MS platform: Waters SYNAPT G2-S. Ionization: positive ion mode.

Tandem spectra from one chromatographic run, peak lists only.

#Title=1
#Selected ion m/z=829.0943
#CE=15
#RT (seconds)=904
m/e  abundance
129.1031  30
145.0511  10
180.9169  13
203.7617  10
221.0867  16
267.0009  13
281.0488  34
355.0685  64
415.0349  15
765.1167  14
771.8859  13
772.1631  14
792.6815  13
818.3226  11
821.4142  10
823.4366  14
824.9760  13
829.0901  100

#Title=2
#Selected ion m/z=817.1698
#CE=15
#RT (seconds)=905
m/e  abundance
110.0707  52
120.0797  87
129.1029  89
136.0762  55
372.1901  48
642.5557  46
731.5588  56
747.2213  55
764.6064  41
775.8506  55
778.1377  39
786.4202  56
787.8812  49
790.8620  60
799.0886  53
809.9675  45
813.5605  58
814.8099  100

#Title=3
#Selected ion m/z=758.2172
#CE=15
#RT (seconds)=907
m/e  abundance
147.0656  28
149.0447  9
207.0321  18
221.0839  34
222.0858  10
266.9992  10
281.0512  100
282.0500  28
326.9660  14
341.0173  44
342.0181  13
343.0162  9
355.0693  19
415.0400  13
429.0881  13
430.0870  7
503.1057  12
758.2225  10

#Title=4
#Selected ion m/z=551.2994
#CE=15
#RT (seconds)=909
m/e  abundance
102.0558  43
104.0527  49
115.1461  10
129.1025  100
130.0851  9
146.0640  39
173.0932  16
174.0573  51
199.1069  23
240.1347  15
257.1971  27
275.2084  12
303.1007  58
355.1985  24
374.1414  12
403.2963  17
483.2885  22
551.3022  37

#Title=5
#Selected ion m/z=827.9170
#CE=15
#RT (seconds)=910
m/e  abundance
129.1020  100
144.0668  21
226.1210  21
240.1363  22
324.1310  15
713.6083  17
734.3932  17
745.6270  23
796.9390  15
812.7052  15
817.9057  21
823.4152  15
824.9077  18
825.4103  21
825.4342  15
825.5735  22
826.0696  24
827.9180  100

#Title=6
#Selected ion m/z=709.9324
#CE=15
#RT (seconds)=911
m/e  abundance
111.0905  14
129.1026  100
212.1392  16
367.1149  17
563.2067  14
640.4799  13
646.3993  13
652.5331  15
655.5439  16
655.7476  33
655.9324  14
656.5543  17
656.6710  12
658.3467  19
658.7414  17
693.1761  13
697.6503  16
704.1205  18

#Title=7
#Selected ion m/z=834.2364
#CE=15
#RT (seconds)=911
m/e  abundance
147.0669  35
207.0309  33
221.0835  85
222.0837  28
223.0838  15
267.0002  51
281.0506  85
282.0526  63
283.0485  29
341.0179  33
342.0164  21
343.0166  14
355.0685  100
356.0704  72
357.0677  82
358.0734  15
416.0399  15
417.0313  15

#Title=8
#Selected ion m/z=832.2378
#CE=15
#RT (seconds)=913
m/e  abundance
147.0657  25
207.0323  20
221.0845  51
222.0847  9
266.9987  33
267.9987  7
281.0506  66
282.0507  20
283.0476  9
326.9664  15
341.0170  30
355.0693  100
356.0702  35
357.0704  10
400.9831  8
415.0386  10
429.0869  8
832.2408  10

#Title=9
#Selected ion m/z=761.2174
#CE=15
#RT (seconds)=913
m/e  abundance
147.0660  31
207.0332  16
221.0833  28
222.0841  18
281.0521  100
282.0516  55
283.0495  69
284.0503  17
326.9680  15
341.0162  41
342.0168  24
343.0147  36
344.0170  13
355.0678  18
415.0367  18
417.0331  16
431.0860  13
505.1069  14

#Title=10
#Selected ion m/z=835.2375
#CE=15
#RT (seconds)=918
m/e  abundance
147.0662  35
221.0839  70
222.0846  23
223.0803  27
267.0001  33
267.9998  17
268.9941  22
281.0475  36
281.0545  33
282.0512  48
283.0494  51
341.0142  17
343.0139  30
355.0689  89
356.0695  73
357.0665  100
358.0658  17
417.0311  17

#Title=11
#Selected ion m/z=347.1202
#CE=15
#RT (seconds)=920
m/e  abundance
119.0361  24
128.0601  8
130.0884  10
136.0612  100
137.0667  21
138.0910  6
148.0633  7
153.0632  10
164.1075  13
198.1164  7
216.1224  13
218.1158  7
228.1245  18
256.2631  15
270.9164  10
293.9575  6
298.1428  6
328.9655  12

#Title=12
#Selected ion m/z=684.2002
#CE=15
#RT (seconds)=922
m/e  abundance
147.0657  26
149.0462  7
207.0315  34
221.0849  36
223.0661  7
266.9992  36
281.0511  26
324.9864  11
341.0169  100
342.0123  17
342.0202  19
343.0144  18
355.0682  27
356.0673  7
357.0670  10
400.9835  9
429.0885  30
430.0862  21
